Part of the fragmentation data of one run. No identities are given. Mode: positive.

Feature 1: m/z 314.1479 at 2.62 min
m_z = [79.022, 81.038, 84.012, 91.023, 93.039, 95.054, 105.041, 107.020, 119.058, 121.074, 122.077, 123.053, 130.024, 131.059, 147.055, 149.072, 150.076];
h = [65, 39, 29, 37, 250, 28, 33, 31, 21, 276, 28, 22, 85, 62, 21, 999, 75];

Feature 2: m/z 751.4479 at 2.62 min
m_z = [86.028, 113.043, 114.027, 131.055, 149.068, 199.125, 200.110, 217.136, 226.101, 227.121, 228.119, 243.130, 244.113, 245.133, 263.145, 264.148, 357.203, 358.193, 359.208, 375.215, 376.219, 393.226, 471.277, 472.276, 489.288, 490.290, 507.299, 508.302, 604.353, 619.365, 621.371, 637.377, 638.380, 733.437, 734.441, 751.448];
h = [68, 32, 44, 237, 37, 20, 19, 52, 49, 51, 18, 20, 27, 109, 139, 16, 57, 24, 25, 203, 45, 66, 49, 18, 222, 61, 255, 66, 20, 34, 20, 107, 40, 111, 48, 999];

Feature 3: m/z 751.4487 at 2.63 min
m_z = [86.028, 113.043, 114.027, 131.055, 149.068, 199.125, 217.136, 226.101, 227.122, 228.119, 243.129, 244.113, 245.134, 262.161, 263.146, 264.149, 357.204, 358.191, 359.208, 375.215, 376.218, 393.227, 394.230, 471.277, 472.278, 489.288, 490.291, 507.299, 508.303, 604.355, 619.366, 637.377, 638.380, 733.437, 734.441, 751.448];
h = [87, 38, 58, 260, 41, 19, 55, 58, 59, 25, 27, 30, 103, 19, 153, 19, 62, 32, 27, 216, 48, 80, 18, 70, 22, 216, 62, 244, 64, 19, 37, 114, 40, 125, 51, 999];

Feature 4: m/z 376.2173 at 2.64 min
m_z = [69.036, 79.022, 86.028, 97.035, 113.043, 114.027, 115.047, 116.043, 128.044, 131.055, 132.058, 149.068, 157.038, 199.124, 200.109, 217.136, 220.078, 226.100, 227.121, 228.117, 243.072, 243.129, 244.074, 244.113, 245.133, 248.075, 254.086, 261.140, 263.146, 266.087, 316.143, 334.154, 357.204, 358.201, 362.149, 376.217];
h = [131, 54, 370, 169, 103, 319, 145, 73, 48, 999, 60, 198, 37, 62, 48, 66, 93, 136, 145, 89, 175, 107, 39, 86, 230, 55, 49, 72, 169, 64, 71, 164, 149, 51, 56, 89];

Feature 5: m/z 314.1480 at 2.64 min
m_z = [79.022, 81.037, 84.013, 91.023, 93.002, 93.039, 95.055, 102.026, 105.040, 107.021, 107.057, 109.037, 109.072, 119.058, 121.074, 122.077, 123.053, 130.024, 131.026, 131.060, 137.071, 147.055, 148.037, 148.057, 149.072, 150.075, 151.051, 165.032, 167.085];
h = [88, 76, 105, 51, 48, 322, 102, 54, 56, 45, 67, 34, 22, 37, 297, 31, 104, 259, 22, 67, 27, 103, 36, 21, 999, 125, 78, 25, 27];

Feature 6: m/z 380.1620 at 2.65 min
m_z = [85.033, 114.027, 128.044, 161.036, 165.032, 173.038, 175.053, 177.033, 185.039, 187.055, 192.081, 193.066, 202.067, 203.051, 204.083, 205.066, 208.078, 213.073, 220.079, 221.081, 231.048, 245.101, 247.081, 248.076, 254.087, 255.088, 266.087, 270.134, 273.098, 288.146, 298.132, 316.142, 334.154, 335.159, 362.151, 380.162];
h = [138, 393, 374, 163, 175, 153, 391, 745, 187, 180, 174, 169, 610, 400, 346, 136, 423, 154, 936, 138, 165, 122, 202, 484, 395, 127, 369, 201, 239, 291, 227, 482, 999, 159, 219, 587];

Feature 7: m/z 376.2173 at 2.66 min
m_z = [69.035, 70.031, 73.031, 79.021, 86.028, 97.035, 113.042, 114.026, 115.048, 116.043, 130.060, 131.055, 132.058, 149.068, 182.096, 199.125, 200.107, 208.083, 217.136, 220.079, 226.100, 227.121, 228.118, 243.072, 243.128, 244.114, 245.133, 254.086, 261.141, 263.145, 316.142, 334.154, 357.203, 358.199, 362.149, 376.216];
h = [104, 43, 42, 46, 367, 197, 105, 349, 115, 70, 41, 999, 59, 187, 41, 95, 43, 42, 52, 58, 142, 175, 119, 109, 102, 87, 229, 39, 53, 130, 56, 112, 160, 67, 44, 68];

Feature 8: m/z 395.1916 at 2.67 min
m_z = [84.013, 86.027, 88.007, 97.034, 120.968, 130.024, 131.025, 136.050, 137.996, 139.013, 154.026, 159.062, 166.064, 171.053, 187.017, 192.080, 199.053, 200.036, 201.105, 217.064, 218.066, 224.078, 241.089, 262.151, 263.152, 264.049, 267.049, 281.081, 284.069, 299.087, 301.098, 309.053, 317.098, 329.149, 338.156, 395.189];
h = [138, 69, 57, 67, 88, 999, 157, 107, 276, 83, 146, 67, 54, 70, 65, 61, 84, 105, 71, 425, 62, 51, 122, 297, 74, 56, 116, 63, 53, 158, 98, 87, 50, 87, 66, 175];

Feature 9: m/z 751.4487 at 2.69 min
m_z = [86.028, 113.043, 114.027, 131.055, 149.068, 199.126, 200.109, 217.137, 226.101, 227.122, 228.119, 243.128, 244.113, 245.134, 261.141, 263.145, 264.149, 357.203, 358.191, 375.215, 376.218, 393.226, 471.277, 472.279, 489.288, 490.288, 507.299, 508.301, 604.353, 619.363, 637.376, 638.381, 715.421, 733.437, 734.439, 751.447];
h = [151, 52, 92, 439, 86, 67, 35, 88, 98, 149, 56, 55, 58, 162, 40, 205, 36, 138, 49, 314, 62, 81, 161, 62, 242, 64, 282, 70, 35, 95, 173, 62, 39, 310, 117, 999];

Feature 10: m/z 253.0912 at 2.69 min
m_z = [79.021, 81.037, 85.033, 93.038, 97.035, 99.015, 105.041, 108.999, 109.035, 111.016, 112.018, 119.057, 121.038, 123.018, 127.048, 128.036, 129.043, 131.059, 139.014, 140.015, 147.019, 147.056, 148.025, 160.029, 161.037, 161.072, 163.018, 171.057, 174.046, 175.053, 176.056, 189.070, 191.048, 193.066, 199.055, 217.067];
h = [53, 162, 358, 46, 83, 57, 80, 67, 40, 645, 43, 73, 39, 79, 67, 49, 65, 49, 999, 55, 213, 174, 42, 150, 233, 53, 41, 45, 45, 464, 62, 143, 39, 91, 93, 68];

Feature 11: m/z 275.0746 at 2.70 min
m_z = [84.013, 93.041, 98.946, 103.025, 107.020, 119.059, 120.054, 121.057, 129.042, 131.022, 131.061, 137.071, 149.036, 152.015, 166.063, 167.081, 186.069, 231.095, 275.073];
h = [152, 30, 35, 52, 20, 35, 999, 42, 26, 78, 21, 23, 32, 29, 114, 23, 50, 33, 22];

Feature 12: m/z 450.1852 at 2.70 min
m_z = [84.012, 91.986, 99.025, 112.011, 127.024, 127.085, 130.024, 131.021, 136.013, 145.036, 146.040, 149.013, 153.042, 159.061, 159.983, 175.058, 177.011, 177.996, 179.008, 181.039, 182.024, 185.017, 195.023, 199.052, 200.054, 211.052, 231.026, 239.050, 243.026, 249.039, 256.077, 257.066, 274.089, 288.052, 300.073, 306.064];
h = [95, 80, 390, 56, 101, 38, 771, 104, 49, 999, 57, 46, 250, 51, 55, 74, 843, 212, 45, 168, 31, 28, 258, 461, 32, 75, 86, 28, 29, 34, 100, 34, 87, 143, 43, 93];

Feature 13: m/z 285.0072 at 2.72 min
m_z = [65.004, 92.018, 93.023, 108.016, 109.019, 110.031, 120.028, 120.055, 121.058, 123.053, 129.990, 131.987, 155.988, 156.990, 157.987, 265.127, 283.140];
h = [25, 700, 32, 999, 52, 55, 28, 34, 24, 21, 99, 22, 782, 44, 27, 32, 39];

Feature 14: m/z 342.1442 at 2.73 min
m_z = [112.047, 130.023, 133.076, 136.050, 139.012, 140.046, 154.063, 155.035, 161.073, 164.048, 182.060, 183.064, 210.057, 228.069, 229.072, 232.116, 260.115, 278.124, 296.137, 324.134, 340.123, 342.144];
h = [34, 26, 20, 139, 25, 21, 92, 67, 27, 102, 999, 72, 48, 382, 41, 24, 23, 34, 22, 26, 28, 63];

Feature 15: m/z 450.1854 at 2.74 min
m_z = [84.012, 91.986, 99.025, 112.011, 127.024, 130.024, 131.022, 136.013, 145.036, 146.039, 149.013, 153.042, 159.061, 159.983, 175.057, 177.011, 177.996, 179.007, 181.039, 185.017, 195.023, 199.052, 200.055, 210.069, 211.053, 218.103, 222.168, 231.026, 239.050, 243.029, 249.039, 256.077, 257.063, 274.088, 288.052, 306.063];
h = [84, 70, 392, 53, 93, 815, 94, 56, 999, 73, 68, 241, 54, 69, 68, 879, 223, 46, 198, 38, 282, 472, 48, 28, 48, 27, 62, 97, 34, 29, 43, 123, 27, 78, 145, 105];

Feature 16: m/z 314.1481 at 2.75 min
m_z = [79.021, 81.038, 84.013, 86.065, 91.023, 93.039, 94.040, 95.055, 97.035, 102.025, 105.040, 107.057, 109.036, 109.072, 119.058, 121.038, 121.074, 122.078, 125.068, 130.023, 131.028, 131.059, 139.087, 147.056, 148.036, 149.037, 149.072, 150.075, 157.111, 159.066, 165.067, 167.084, 168.088, 188.051, 222.131, 268.140];
h = [199, 218, 498, 223, 110, 231, 34, 64, 96, 359, 116, 685, 838, 80, 51, 55, 716, 60, 99, 999, 55, 158, 187, 52, 779, 42, 873, 55, 74, 42, 35, 412, 51, 38, 89, 70];

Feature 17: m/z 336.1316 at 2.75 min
m_z = [84.013, 102.026, 105.040, 118.036, 118.060, 130.038, 131.042, 132.055, 142.040, 143.058, 144.055, 146.035, 147.043, 152.008, 159.068, 160.073, 170.022, 177.034, 183.072, 188.050, 188.084, 189.055, 205.079, 207.081, 208.083, 222.170, 290.124, 318.119, 336.131];
h = [32, 29, 36, 55, 30, 61, 26, 70, 27, 28, 131, 551, 30, 107, 330, 34, 120, 25, 30, 999, 42, 104, 50, 504, 52, 25, 50, 36, 776];

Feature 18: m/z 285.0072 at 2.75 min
m_z = [65.005, 92.019, 93.023, 108.016, 109.018, 110.030, 120.029, 129.991, 131.988, 152.996, 155.988, 156.990, 157.987, 219.026, 265.126, 283.137];
h = [41, 748, 35, 999, 46, 57, 21, 96, 39, 32, 849, 66, 29, 21, 30, 32];

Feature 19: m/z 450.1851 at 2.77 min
m_z = [84.013, 91.985, 99.026, 100.028, 112.012, 127.024, 127.085, 130.024, 131.021, 136.014, 145.036, 146.039, 149.014, 153.042, 159.061, 159.983, 175.057, 177.011, 177.996, 179.007, 181.040, 185.018, 195.023, 199.052, 200.054, 211.053, 217.089, 231.026, 239.072, 243.027, 249.038, 256.078, 257.064, 274.089, 288.052, 306.063];
h = [79, 75, 388, 27, 45, 124, 27, 850, 134, 43, 999, 68, 66, 258, 66, 80, 65, 991, 264, 60, 151, 48, 302, 455, 50, 70, 47, 98, 70, 33, 50, 84, 28, 100, 158, 101];

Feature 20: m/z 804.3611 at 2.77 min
m_z = [514.206, 515.208, 524.190, 525.176, 540.207, 542.201, 543.204, 544.207, 560.212, 561.214, 786.351, 802.365, 804.360];
h = [183, 50, 21, 33, 65, 999, 284, 63, 91, 24, 26, 40, 534];

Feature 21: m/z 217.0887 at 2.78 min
m_z = [69.000, 83.017, 91.023, 93.039, 95.055, 99.014, 101.030, 105.040, 109.072, 111.016, 112.019, 113.031, 119.059, 127.049, 129.027, 137.036, 137.071, 155.047, 156.051, 173.059, 174.062, 217.090];
h = [21, 355, 99, 27, 76, 84, 191, 37, 25, 691, 49, 173, 89, 170, 43, 33, 30, 999, 68, 417, 26, 74];

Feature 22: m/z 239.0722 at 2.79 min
m_z = [71.015, 81.001, 91.023, 93.040, 95.020, 95.056, 98.946, 99.013, 103.026, 105.042, 107.025, 107.055, 109.038, 111.016, 119.058, 121.037, 121.073, 124.996, 131.058, 133.075, 135.020, 135.056, 135.089, 137.070, 145.078, 149.035, 149.071, 151.051, 152.012, 159.095, 166.059, 179.040, 185.987, 191.102, 195.072, 239.072];
h = [34, 41, 74, 59, 46, 72, 106, 39, 53, 121, 41, 45, 62, 56, 173, 91, 42, 35, 57, 50, 38, 36, 40, 52, 56, 41, 49, 35, 110, 42, 36, 44, 36, 35, 46, 999];

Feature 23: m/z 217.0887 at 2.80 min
m_z = [83.017, 84.021, 99.013, 101.030, 111.015, 112.019, 113.031, 127.049, 137.035, 155.046, 156.051, 173.059, 174.063, 217.089];
h = [397, 24, 105, 254, 690, 22, 224, 158, 67, 999, 34, 461, 27, 42];

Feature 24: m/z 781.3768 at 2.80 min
m_z = [86.065, 120.053, 173.033, 185.144, 193.062, 205.079, 213.141, 214.143, 260.074, 271.089, 299.086, 317.097, 320.112, 321.114, 360.220, 365.121, 377.136, 386.122, 404.133, 417.241, 418.166, 422.145, 436.177, 446.161, 464.173, 465.227, 466.229, 532.273, 533.195, 551.209, 569.218, 570.221, 589.293, 676.331, 763.365, 781.376];
h = [116, 433, 80, 615, 111, 109, 630, 97, 133, 82, 127, 214, 446, 83, 118, 93, 233, 108, 158, 81, 111, 313, 82, 200, 233, 605, 127, 188, 92, 233, 999, 274, 81, 162, 125, 759];

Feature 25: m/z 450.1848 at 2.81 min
m_z = [91.986, 99.025, 105.042, 120.053, 127.022, 130.024, 131.020, 136.999, 145.035, 148.038, 152.994, 153.042, 155.046, 173.059, 175.057, 177.011, 177.995, 181.039, 195.023, 199.052, 208.041, 213.105, 217.088, 218.094, 222.169, 233.060, 234.115, 239.073, 267.145, 288.051, 288.082, 297.091, 299.087, 301.047, 306.059, 319.060];
h = [33, 82, 34, 45, 29, 241, 30, 92, 207, 37, 50, 62, 110, 161, 31, 202, 65, 70, 70, 90, 30, 34, 596, 70, 36, 44, 39, 999, 29, 67, 30, 50, 41, 40, 39, 31];

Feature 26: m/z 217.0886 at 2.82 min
m_z = [83.017, 88.994, 99.014, 101.030, 111.016, 112.019, 113.031, 127.049, 129.028, 137.033, 155.047, 156.050, 173.059, 174.064, 217.088];
h = [380, 26, 94, 181, 661, 25, 179, 144, 44, 43, 999, 32, 359, 29, 62];

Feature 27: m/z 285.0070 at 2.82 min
m_z = [65.004, 92.019, 93.022, 108.016, 109.019, 110.031, 129.991, 131.987, 152.994, 155.988, 156.991, 157.985];
h = [42, 748, 43, 999, 50, 52, 86, 34, 26, 817, 36, 34];

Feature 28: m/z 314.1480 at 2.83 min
m_z = [79.022, 81.038, 84.012, 91.024, 93.039, 95.055, 97.034, 102.025, 105.041, 107.056, 108.060, 109.036, 109.073, 110.039, 121.074, 122.077, 123.052, 123.090, 125.069, 127.049, 130.024, 131.027, 131.060, 133.075, 139.086, 148.036, 149.040, 149.072, 150.075, 151.087, 167.084, 168.088, 222.130, 250.128, 268.139, 314.148];
h = [112, 278, 508, 114, 328, 107, 104, 429, 170, 668, 52, 780, 126, 53, 847, 58, 32, 144, 71, 32, 999, 55, 111, 89, 187, 982, 45, 785, 74, 147, 455, 33, 69, 35, 80, 48];

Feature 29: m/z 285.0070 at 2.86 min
m_z = [79.991, 83.016, 92.019, 101.030, 105.041, 107.019, 108.016, 109.038, 110.031, 119.059, 123.015, 125.997, 128.041, 133.074, 137.071, 147.056, 152.997, 155.988, 159.057, 161.072, 163.050, 165.047, 167.046, 179.083, 181.042, 182.021, 185.078, 186.085, 189.070, 207.085, 209.041, 210.047, 211.049, 212.061, 265.128, 283.137];
h = [114, 156, 716, 183, 242, 160, 999, 128, 100, 157, 736, 118, 107, 158, 101, 175, 122, 996, 113, 156, 105, 105, 240, 110, 119, 227, 139, 100, 181, 125, 158, 202, 98, 135, 110, 232];

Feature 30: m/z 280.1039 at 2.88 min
m_z = [79.021, 84.012, 91.023, 102.025, 103.025, 105.040, 106.044, 109.036, 123.015, 130.023, 131.025, 132.026, 133.039, 148.036, 167.047];
h = [27, 339, 86, 168, 43, 999, 67, 25, 71, 544, 41, 30, 21, 278, 22];

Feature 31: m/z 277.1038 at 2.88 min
m_z = [84.013, 84.996, 91.023, 95.054, 99.014, 102.026, 103.025, 105.041, 106.045, 107.057, 109.036, 111.014, 130.023, 131.023, 132.026, 148.036, 149.070, 184.090];
h = [412, 23, 95, 24, 32, 158, 203, 999, 25, 30, 25, 22, 506, 309, 31, 217, 29, 35];

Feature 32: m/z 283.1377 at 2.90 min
m_z = [79.989, 83.018, 84.012, 85.015, 91.025, 92.018, 98.946, 101.030, 102.025, 103.027, 105.040, 106.045, 107.057, 108.017, 119.057, 121.002, 123.015, 128.037, 130.023, 131.027, 133.075, 147.055, 148.035, 149.037, 155.989, 161.073, 163.054, 165.049, 167.045, 173.000, 178.028, 181.045, 211.057, 225.091, 255.051, 283.136];
h = [142, 91, 388, 152, 118, 104, 78, 66, 127, 115, 668, 687, 77, 73, 123, 70, 999, 74, 328, 250, 74, 74, 197, 110, 126, 115, 71, 62, 442, 131, 82, 135, 132, 98, 239, 137];

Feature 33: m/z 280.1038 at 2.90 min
m_z = [84.012, 85.016, 91.023, 95.056, 102.026, 103.025, 105.041, 106.045, 107.057, 123.015, 130.023, 131.024, 131.059, 133.040, 143.082, 148.036, 149.072, 166.024, 167.043, 202.002, 203.012, 255.049];
h = [389, 21, 114, 30, 174, 29, 999, 61, 27, 58, 396, 30, 20, 44, 24, 201, 22, 21, 30, 26, 39, 30];

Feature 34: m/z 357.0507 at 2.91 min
m_z = [133.002, 148.999, 161.000, 181.044, 188.998, 199.056, 209.042, 227.053, 237.039, 255.050, 256.054, 265.035, 283.046, 284.050, 311.043, 312.046];
h = [29, 40, 24, 35, 48, 69, 20, 24, 42, 999, 152, 38, 520, 68, 463, 70];

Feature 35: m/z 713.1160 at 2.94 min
m_z = [283.047, 311.043, 312.046, 313.049, 339.039, 340.043, 357.051, 358.055];
h = [110, 999, 186, 33, 129, 31, 143, 30];

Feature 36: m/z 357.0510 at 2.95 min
m_z = [121.001, 133.002, 148.999, 161.001, 176.996, 181.044, 182.060, 188.998, 199.056, 209.043, 227.053, 237.038, 255.050, 256.053, 265.034, 283.046, 284.050, 311.043, 312.047];
h = [21, 36, 41, 23, 21, 36, 41, 52, 80, 24, 26, 37, 999, 152, 36, 437, 62, 384, 48];

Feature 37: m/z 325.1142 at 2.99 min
m_z = [84.013, 84.996, 91.026, 98.945, 105.041, 107.021, 107.056, 109.038, 109.071, 119.057, 121.040, 123.015, 127.014, 130.023, 131.022, 131.061, 135.054, 139.016, 147.058, 149.071, 152.007, 161.073, 163.053, 170.021, 175.037, 179.082, 187.090, 191.003, 191.049, 209.013, 213.064, 221.026, 307.105, 308.140, 323.173, 325.115];
h = [113, 151, 97, 126, 97, 121, 369, 86, 97, 167, 126, 89, 101, 121, 150, 151, 399, 140, 137, 205, 187, 118, 999, 438, 216, 194, 96, 178, 203, 118, 89, 87, 425, 143, 110, 728];

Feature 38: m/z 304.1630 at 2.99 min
m_z = [69.035, 81.037, 84.012, 93.039, 95.055, 97.071, 102.025, 103.028, 111.089, 121.074, 130.023, 131.026, 139.086, 148.036, 149.039, 261.094, 286.151];
h = [118, 33, 407, 40, 45, 147, 417, 21, 72, 59, 999, 68, 229, 933, 53, 25, 68];

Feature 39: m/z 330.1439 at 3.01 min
m_z = [67.019, 81.038, 84.013, 91.023, 93.039, 94.042, 95.020, 95.055, 96.058, 99.014, 101.031, 102.025, 105.041, 107.058, 109.073, 110.075, 113.032, 119.058, 120.062, 121.074, 130.024, 131.023, 131.057, 135.054, 137.070, 138.073, 147.057, 148.037, 149.072, 151.087, 155.083, 156.088, 163.052, 165.068, 183.081, 287.112];
h = [42, 28, 188, 106, 213, 26, 45, 864, 61, 39, 44, 111, 43, 52, 538, 42, 89, 360, 31, 52, 347, 75, 46, 29, 999, 74, 64, 83, 99, 67, 210, 34, 49, 283, 75, 38];

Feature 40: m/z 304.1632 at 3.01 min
m_z = [69.035, 84.013, 93.039, 95.056, 97.034, 97.071, 99.014, 101.032, 102.025, 103.025, 105.039, 107.056, 109.074, 111.089, 117.042, 118.059, 119.047, 123.053, 130.023, 131.023, 133.077, 139.016, 139.086, 139.976, 147.054, 148.036, 151.086, 163.092, 171.061, 188.049, 191.088, 209.136, 228.086, 260.114, 261.094, 286.152];
h = [72, 470, 82, 64, 43, 201, 44, 39, 496, 202, 56, 62, 69, 98, 39, 44, 67, 49, 999, 107, 58, 72, 199, 129, 52, 754, 39, 43, 46, 104, 46, 82, 51, 41, 75, 51];

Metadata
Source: Chroogomphus tometosus
Mass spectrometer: impact HD
Study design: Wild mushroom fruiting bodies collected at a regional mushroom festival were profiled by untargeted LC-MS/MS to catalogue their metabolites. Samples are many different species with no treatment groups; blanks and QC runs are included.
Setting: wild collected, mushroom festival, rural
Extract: methanol
Material: mushroom fruiting body tissue
Data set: Mount Pisgah Mushrooms 2019 Samples
Accession: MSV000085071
